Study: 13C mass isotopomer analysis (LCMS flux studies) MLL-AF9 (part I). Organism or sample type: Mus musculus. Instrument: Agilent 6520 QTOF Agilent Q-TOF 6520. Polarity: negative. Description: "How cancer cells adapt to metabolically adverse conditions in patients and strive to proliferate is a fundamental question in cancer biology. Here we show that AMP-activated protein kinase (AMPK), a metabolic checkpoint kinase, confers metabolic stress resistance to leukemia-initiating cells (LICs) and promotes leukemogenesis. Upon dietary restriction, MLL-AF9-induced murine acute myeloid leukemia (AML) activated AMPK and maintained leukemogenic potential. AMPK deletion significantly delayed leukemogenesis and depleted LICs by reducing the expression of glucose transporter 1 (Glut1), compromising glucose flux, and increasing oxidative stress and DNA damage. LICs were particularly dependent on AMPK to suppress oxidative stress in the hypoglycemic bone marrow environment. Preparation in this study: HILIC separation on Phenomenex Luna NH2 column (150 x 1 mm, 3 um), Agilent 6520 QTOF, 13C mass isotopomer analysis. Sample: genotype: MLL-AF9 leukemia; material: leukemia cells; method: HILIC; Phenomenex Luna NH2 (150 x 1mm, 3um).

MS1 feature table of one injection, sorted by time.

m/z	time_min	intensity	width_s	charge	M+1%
830.617	0.12	1.7e3	88	-	-
134.893	0.19	1.4e3	5	-	-
388.133	0.26	1.3e3	10	-	-
703.517	0.31	1.8e3	12	1	45
634.496	0.32	1.7e3	17	-	-
667.300	0.36	1.4e3	6	-	-
830.620	0.42	1.5e3	10	-	-
445.231	0.46	1.2e3	30	-	-
407.153	0.52	1.2e3	34	-	-
517.271	0.56	1.2e3	25	1	48
443.233	0.57	2.5e3	62	1	40
667.296	0.57	1.8e3	60	-	-
639.208	0.59	1.2e3	58	-	-
330.083	0.64	1.9e3	22	-	-
401.046	0.67	1.5e3	55	-	-
271.152	0.69	1.3e3	10	-	-
656.559	0.71	1.2e3	11	-	-
249.029	0.74	4.9e3	10	-	-
389.305	0.77	1.3e3	15	-	-
658.546	0.81	1.2e3	16	-	-
311.166	0.84	1.2e3	55	-	-
288.908	0.86	1.2e3	67	-	-
580.076	0.89	1.5e3	21	-	-
370.242	0.97	1.2e3	39	-	-
347.087	1.02	1.3e3	18	-	-
248.044	1.04	1.4e3	41	-	-
715.184	1.06	1.2e3	37	-	-
791.590	1.09	1.4e3	29	-	-
809.580	1.09	1.3e3	54	-	-
331.918	1.09	1.2e3	43	-	-
171.137	1.16	1.7e3	66	-	-
359.115	1.16	1.6e3	65	-	-
271.154	1.16	1.2e3	25	-	-
312.909	1.17	2.4e3	10	-	-
276.931	1.17	1.8e3	74	-	-
326.034	1.24	2.2e3	73	-	-
331.096	1.26	1.4e3	9	-	-
672.602	1.26	1.2e3	22	-	-
445.131	1.27	2.4e3	40	-	-
703.525	1.32	1.9e3	64	-	-
